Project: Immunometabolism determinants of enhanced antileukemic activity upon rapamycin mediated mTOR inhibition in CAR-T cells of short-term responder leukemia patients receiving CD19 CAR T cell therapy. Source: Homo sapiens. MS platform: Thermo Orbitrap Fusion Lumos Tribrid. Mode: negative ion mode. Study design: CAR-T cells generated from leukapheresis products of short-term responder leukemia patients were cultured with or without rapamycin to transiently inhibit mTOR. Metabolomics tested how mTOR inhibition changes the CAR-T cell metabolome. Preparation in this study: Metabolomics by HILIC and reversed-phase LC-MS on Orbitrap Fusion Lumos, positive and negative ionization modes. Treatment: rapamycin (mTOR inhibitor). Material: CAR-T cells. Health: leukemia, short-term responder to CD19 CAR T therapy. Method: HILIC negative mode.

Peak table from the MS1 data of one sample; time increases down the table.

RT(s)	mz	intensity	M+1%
625	125.119	4.7e4	-
625	345.015	4.5e4	-
626	192.109	2.5e5	-
626	71.014	1.5e5	-
626	239.060	8.5e4	-
626	353.236	8.4e4	-
626	120.017	6.5e4	-
626	165.041	5.9e4	-
626	274.112	5.6e4	-
627	87.009	4.5e5	5
627	698.145	3.5e5	-
627	161.046	2.2e5	-
627	250.087	2.0e5	-
627	780.148	1.9e5	-
627	205.119	1.1e5	-
627	356.116	9.1e4	-
627	321.080	8.8e4	-
627	198.075	6.2e4	-
627	332.090	5.6e4	-
627	390.001	4.9e4	-
627	239.077	2.1e5	-
628	276.992	1.5e5	-
628	237.036	1.4e5	-
629	701.024	5.0e5	19
629	155.033	4.0e5	-
629	140.787	2.8e5	-
629	319.038	1.8e5	-
629	196.059	1.4e5	-
629	358.995	1.2e5	-
629	154.948	1.2e5	-
629	79.451	7.8e4	-
629	82.003	3.4e5	-
629	76.256	3.3e5	-
629	76.257	2.6e5	-
629	96.756	2.4e5	-
629	70.338	2.0e5	-
629	96.758	1.9e5	-
629	142.834	1.7e5	-
629	362.982	1.3e5	-
629	756.042	1.3e5	-
629	70.339	1.2e5	-
629	117.257	1.2e5	-
629	79.450	1.0e5	-
629	691.200	8.7e4	-
630	116.973	2.7e5	-
630	127.997	2.6e5	-
630	157.012	1.9e5	-
630	139.234	1.8e5	-
630	783.027	1.8e5	-
630	118.970	1.5e5	-
630	171.028	1.4e5	-
630	97.027	1.2e5	-
630	401.041	1.1e5	-
631	139.236	2.0e5	-
631	142.832	1.9e5	-
631	99.006	1.6e5	-
631	473.331	1.4e5	-
631	280.979	1.0e5	-
631	141.248	1.9e5	-
631	114.056	1.3e5	-
632	197.994	6.8e4	-
633	235.121	6.6e4	-
633	299.006	5.6e4	-
633	120.038	5.0e4	-
633	207.128	4.6e4	-
633	73.029	4.5e5	-
633	616.027	3.3e5	13
633	194.989	2.7e5	-
633	698.030	1.7e5	25
633	780.033	1.2e5	-
633	201.020	1.2e5	-
633	239.060	9.5e4	-
633	120.017	8.3e4	-
633	264.992	7.8e4	-
633	352.213	6.1e4	-
633	253.093	4.8e4	-
634	222.030	1.6e5	-
634	280.997	1.4e5	-
634	303.034	1.2e5	-
634	681.021	7.7e4	-
634	81.953	7.1e4	-
634	165.041	6.5e4	-
634	259.982	5.9e4	-
634	180.038	5.5e4	-
634	438.004	4.7e4	-
634	197.093	4.6e4	-
634	763.023	4.6e4	-
634	137.028	4.5e4	-
635	266.082	3.2e5	-
635	94.981	2.4e5	-
635	435.010	2.4e5	-
635	125.007	2.3e5	-
635	323.045	2.1e5	-
635	517.014	1.9e5	-
635	353.007	1.8e5	-
635	191.995	1.5e5	-
635	599.018	1.2e5	-
635	88.004	8.0e4	-
635	125.005	8.0e4	-
635	249.022	5.5e4	-
